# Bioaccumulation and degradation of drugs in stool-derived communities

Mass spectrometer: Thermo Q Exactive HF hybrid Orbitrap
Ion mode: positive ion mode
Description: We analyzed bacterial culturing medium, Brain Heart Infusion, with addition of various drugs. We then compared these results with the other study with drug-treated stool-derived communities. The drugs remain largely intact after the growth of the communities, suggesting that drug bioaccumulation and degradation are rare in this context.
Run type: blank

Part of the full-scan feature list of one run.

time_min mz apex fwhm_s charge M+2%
2.60 242.284 3.9e4 5 - -
2.60 213.160 3.6e4 7 - -
2.60 184.133 3.5e4 7 - -
2.61 156.093 6.3e5 2 1 -
2.61 149.117 5.5e4 6 - -
2.61 178.036 4.2e4 4 - -
2.61 167.107 4.2e4 9 - -
2.61 418.786 4.2e4 2 - -
2.61 219.157 4.0e4 4 - -
2.61 210.170 3.7e4 14 - -
2.61 251.128 3.1e4 3 - -
2.61 263.899 2.6e4 2 - -
2.62 198.177 1.6e5 20 - -
2.62 214.148 1.4e5 12 - -
2.62 218.988 1.2e5 2 - -
2.62 328.915 1.1e5 4 - -
2.62 196.221 7.7e4 62 - -
2.62 151.050 7.0e4 3 - -
2.62 127.050 5.7e4 5 - -
2.62 187.108 5.7e4 5 - -
2.62 310.860 4.9e4 6 - -
2.62 145.122 4.8e4 13 - -
2.62 163.171 4.6e4 17 - -
2.62 321.884 4.4e4 3 - -
2.62 236.113 4.1e4 3 - -
2.62 165.136 3.9e4 2 - -
2.62 420.333 3.9e4 3 - -
2.62 566.570 3.7e4 2 - -
2.62 152.071 3.7e4 9 - -
2.62 179.143 2.8e4 2 - -
2.62 184.181 2.3e4 4 - -
2.62 77.040 1.5e5 5 - -
2.62 261.918 9.8e4 4 - -
2.62 214.070 9.6e4 18 - -
2.62 287.889 7.5e4 3 - -
2.62 388.342 5.1e4 50 - -
2.62 176.066 5.0e4 8 - -
2.62 301.141 4.6e4 7 - -
2.62 109.101 4.5e4 12 - -
2.62 309.227 4.1e4 11 - -
2.62 183.102 3.8e4 3 - -
2.62 141.983 3.6e4 5 - -
2.62 332.860 2.4e4 3 - -
2.63 214.101 2.0e5 7 - -
2.63 277.910 1.6e5 5 - -
2.63 214.074 9.5e4 5 - -
2.63 214.109 8.2e4 10 - -
2.63 216.138 7.1e4 55 - -
2.63 213.215 6.0e4 13 - -
2.63 153.102 4.9e4 20 - -
2.63 60.081 4.4e4 13 - -
2.63 314.941 4.2e4 2 - -
2.63 193.930 4.1e4 3 - -
2.63 82.066 3.9e4 2 - -
2.64 355.876 1.2e5 4 - -
2.64 163.129 1.2e5 3 - -
2.64 234.957 1.0e5 3 - -
2.64 368.885 9.9e4 3 - -
2.64 310.222 4.0e4 8 - -
2.64 395.845 3.9e4 3 - -
2.64 371.151 3.7e4 2 - -
2.64 283.876 3.3e4 2 - -
2.64 134.019 7.8e4 8 - -
2.64 244.140 6.2e4 2 - -
2.64 196.183 4.9e4 5 - -
2.64 177.055 3.6e4 10 - -
2.65 282.968 2.8e5 1 - -
2.65 333.950 1.3e5 4 - -
2.65 406.329 9.8e4 21 - -
2.65 250.178 8.9e4 6 - -
2.65 176.092 5.7e4 3 - -
2.65 125.986 5.0e4 2 - -
2.66 244.970 1.6e5 3 - -
2.66 129.066 9.6e4 7 - -
2.66 205.025 8.5e4 2 - -
2.66 194.999 6.5e4 2 - -
2.66 338.342 6.2e4 20 - -
2.66 131.118 4.3e4 8 - -
2.66 294.228 3.7e4 5 - -
2.66 156.077 3.5e5 3 - -
2.66 147.113 3.1e5 2 - -
2.66 146.081 3.1e5 4 - -
2.66 263.042 2.1e5 2 - -
2.66 239.060 2.1e5 2 - -
2.66 261.042 2.1e5 3 - -
2.66 375.090 2.0e5 2 - -
2.66 307.978 1.3e5 3 - -
2.66 239.106 1.1e5 2 - -
2.66 269.161 1.0e5 4 - -
2.66 381.001 1.0e5 2 - -
2.66 214.105 9.7e4 4 - -
2.66 265.038 9.6e4 2 - -
2.66 537.535 9.3e4 10 - -
2.66 134.106 8.2e4 3 - -
2.66 174.087 8.1e4 2 - -
2.66 212.985 7.8e4 3 - -
2.66 245.978 7.2e4 3 - -
2.66 306.039 7.0e4 2 - -
2.66 565.567 7.0e4 8 - -
2.66 186.185 5.9e4 7 - -
2.66 197.168 5.7e4 7 - -
2.66 159.121 5.5e4 18 - -
2.66 219.174 5.4e4 21 - -
2.66 266.161 4.6e4 3 - -
2.66 150.027 4.1e4 10 - -
2.66 176.139 3.5e4 5 - -
2.66 154.087 3.0e4 3 - -
2.67 192.999 5.0e5 2 - -
2.67 256.007 3.9e5 3 - -
2.67 329.029 2.9e5 3 - -
2.67 234.025 2.8e5 3 - -
2.67 453.033 1.3e5 2 - -
2.67 92.068 1.2e5 2 - -
2.67 204.952 1.2e5 3 - -
2.67 406.971 1.2e5 3 - -
2.67 285.997 1.2e5 3 - -
2.67 94.071 1.1e5 2 - -
2.67 266.952 9.6e4 3 - -
2.67 319.000 8.9e4 2 - -
2.67 229.046 8.7e4 2 - -
2.67 251.086 7.2e4 2 - -
2.67 236.025 6.4e4 2 - -
2.67 272.939 6.0e4 3 - -
2.67 206.949 6.0e4 2 - -
2.67 373.919 5.9e4 2 - -
2.67 134.100 5.7e4 2 - -
2.67 223.996 5.6e4 2 - -
2.67 140.962 5.5e4 9 - -
2.67 244.191 4.2e4 6 - -
2.67 249.206 3.4e4 4 - -
2.68 273.013 9.0e4 3 - -
2.68 255.984 6.9e4 2 - -
2.68 216.134 6.4e4 2 - -
2.68 213.983 6.0e4 3 - -
2.68 139.050 5.9e4 13 - -
2.68 323.971 5.4e4 2 - -
2.68 287.980 5.3e4 10 - -
2.68 165.113 5.2e4 11 - -
2.68 171.076 5.1e4 15 - -
2.68 153.012 3.9e4 2 - -
2.68 221.154 3.7e4 12 - -
2.69 138.995 1.8e5 13 - -
2.69 350.955 8.6e4 4 - -
2.69 216.981 5.9e4 3 - -
2.69 360.911 5.6e4 3 - -
2.69 100.040 5.4e4 23 - -
2.69 334.940 4.0e4 3 - -
2.69 354.932 3.4e4 4 - -
2.69 60.058 9.1e4 19 - -
2.69 92.071 3.7e4 3 - -
2.70 196.161 1.4e5 9 - -
2.70 154.990 1.1e5 19 - -
2.70 341.924 6.3e4 10 - -
2.70 238.907 5.4e4 5 - -
2.70 169.977 5.2e4 13 - -
2.70 121.069 3.5e4 4 - -
2.70 195.402 3.4e4 5 - -
2.70 232.114 3.4e4 5 - -
2.71 203.114 1.4e5 2 - -
2.71 164.029 6.5e4 3 - -
2.71 224.012 5.3e4 12 - -
2.71 95.086 5.2e4 10 - -
2.71 309.227 4.7e4 3 - -
2.71 420.333 3.9e4 5 - -
2.71 199.169 3.7e4 3 - -
2.71 559.518 3.5e4 3 - -
2.71 112.040 3.1e4 5 - -
2.71 90.977 2.9e5 7 - -
2.71 196.159 1.2e5 9 - -
2.71 355.876 1.1e5 5 - -
2.71 287.889 8.2e4 6 - -
2.71 494.812 5.5e4 7 - -
2.71 310.860 4.6e4 5 - -
2.71 112.087 4.1e4 9 - -
2.71 142.997 4.0e4 6 - -
2.71 132.112 3.9e4 6 - -
2.71 213.209 3.6e4 3 - -
2.71 243.942 2.7e4 5 - -
2.72 214.101 2.1e5 5 - -
2.72 113.964 2.1e5 12 - -
2.72 304.894 2.0e5 5 1 -
2.72 180.990 1.5e5 8 - -
2.72 91.055 1.4e5 3 - -
2.72 97.969 1.0e5 13 - -
2.72 134.169 9.3e4 2 - -
2.72 368.885 6.8e4 5 - -
2.72 157.170 6.2e4 2 - -
2.72 314.941 5.2e4 5 - -
2.72 149.117 5.2e4 5 - -
2.72 153.091 5.1e4 10 - -
2.72 283.876 5.0e4 6 - -
2.72 294.866 4.9e4 5 - -
2.72 356.280 4.4e4 4 - -
2.72 128.951 3.7e4 3 - -
2.72 190.123 3.0e4 2 - -
2.72 107.086 2.4e4 2 - -
2.73 156.093 5.2e5 2 - -
2.73 104.159 2.1e5 3 - -
2.73 77.040 1.7e5 9 - -
2.73 196.218 7.3e4 11 - -
